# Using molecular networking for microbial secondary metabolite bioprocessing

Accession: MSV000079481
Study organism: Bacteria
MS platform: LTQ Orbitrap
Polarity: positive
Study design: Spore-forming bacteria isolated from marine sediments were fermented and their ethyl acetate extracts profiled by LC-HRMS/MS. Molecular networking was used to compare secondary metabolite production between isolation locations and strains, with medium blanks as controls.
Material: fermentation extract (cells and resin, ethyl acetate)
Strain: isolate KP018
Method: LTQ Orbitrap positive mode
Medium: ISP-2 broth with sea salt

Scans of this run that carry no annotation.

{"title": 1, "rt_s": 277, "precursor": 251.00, "peak_list": {"98.9841": 79,"137.1418": 2,"174.9919": 100,"188.8395": 2,"203.9910": 3,"204.0760": 18,"204.1608": 4,"242.9476": 2}}

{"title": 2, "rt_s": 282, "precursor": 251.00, "peak_list": {"60.8983": 2,"98.9842": 75,"131.0493": 3,"174.9919": 100,"193.0035": 3,"203.9951": 3,"204.0798": 20,"204.1648": 4,"212.2446": 3,"216.0179": 3,"227.8003": 2,"232.9698": 2,"240.8465": 2}}

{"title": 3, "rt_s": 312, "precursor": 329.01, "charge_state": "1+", "peak_list": {"98.9844": 14,"174.9924": 33,"175.9953": 2,"176.9895": 16,"204.0801": 8,"251.0005": 54,"252.0038": 8,"252.9975": 100,"273.8181": 9}}

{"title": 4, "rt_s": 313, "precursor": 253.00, "peak_list": {"69.9300": 3,"76.0000": 3,"84.9059": 3,"85.9544": 3,"98.9845": 100,"123.9332": 4,"145.1680": 3,"165.8572": 3,"174.9924": 70,"176.9894": 61,"183.0891": 4,"203.9967": 6,"204.0809": 31,"204.1659": 7,"222.1336": 3,"239.1996": 3,"243.2966": 3}}

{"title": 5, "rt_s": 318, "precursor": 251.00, "peak_list": {"70.9172": 2,"98.9843": 85,"125.9952": 2,"174.9921": 100,"193.0022": 3,"203.9936": 3,"204.0779": 17,"204.0894": 3,"204.1622": 3}}

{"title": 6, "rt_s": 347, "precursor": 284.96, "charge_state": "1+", "peak_list": {"98.9844": 2,"125.0000": 15,"160.9767": 13,"186.9922": 26,"204.0757": 5,"222.9689": 100,"224.1759": 17,"225.1598": 75,"226.1632": 9,"242.1863": 62,"243.1898": 8,"248.9847": 2,"256.2019": 4,"266.1865": 11,"273.8183": 5}}

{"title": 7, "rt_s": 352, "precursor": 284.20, "peak_list": {"98.9845": 2,"125.0001": 13,"160.9767": 15,"186.9922": 27,"204.0739": 5,"211.0867": 4,"222.9689": 98,"224.1758": 26,"225.1597": 100,"226.1631": 2,"235.0866": 3,"239.0816": 18,"242.1862": 85,"243.1902": 2,"247.0867": 3,"248.9847": 2,"256.2019": 2,"265.0973": 4,"266.1864": 17,"273.8181": 7}}

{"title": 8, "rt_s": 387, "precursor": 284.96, "peak_list": {"98.9841": 2,"124.9998": 14,"160.9763": 15,"186.9918": 27,"204.0707": 5,"222.9683": 100,"248.9843": 2,"267.1121": 53,"273.8177": 6}}

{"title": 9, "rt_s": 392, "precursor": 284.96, "peak_list": {"98.9841": 2,"124.9997": 15,"160.9763": 15,"186.9918": 26,"204.0716": 5,"222.9682": 100,"248.9841": 3,"257.1855": 3,"267.1120": 52,"273.8175": 6}}

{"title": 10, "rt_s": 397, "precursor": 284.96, "peak_list": {"98.9841": 2,"124.9998": 13,"160.9762": 15,"186.9918": 27,"204.0720": 5,"222.9682": 100,"231.1013": 3,"248.9841": 2,"257.1853": 3,"267.1121": 49,"273.8175": 6}}

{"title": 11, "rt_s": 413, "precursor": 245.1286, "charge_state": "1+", "peak_list": {"70.0652": 3,"120.0807": 40,"131.0489": 3,"200.1068": 6,"203.0808": 2,"203.9894": 3,"204.0747": 12,"204.1587": 2,"216.1210": 7,"217.0965": 3,"217.1331": 100,"218.1365": 8,"227.1276": 3,"227.1644": 2,"228.1016": 3}}

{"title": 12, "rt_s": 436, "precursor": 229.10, "peak_list": {"159.0914": 5,"183.0914": 15,"187.0862": 14,"188.0703": 3,"201.1017": 100,"211.0862": 8}}
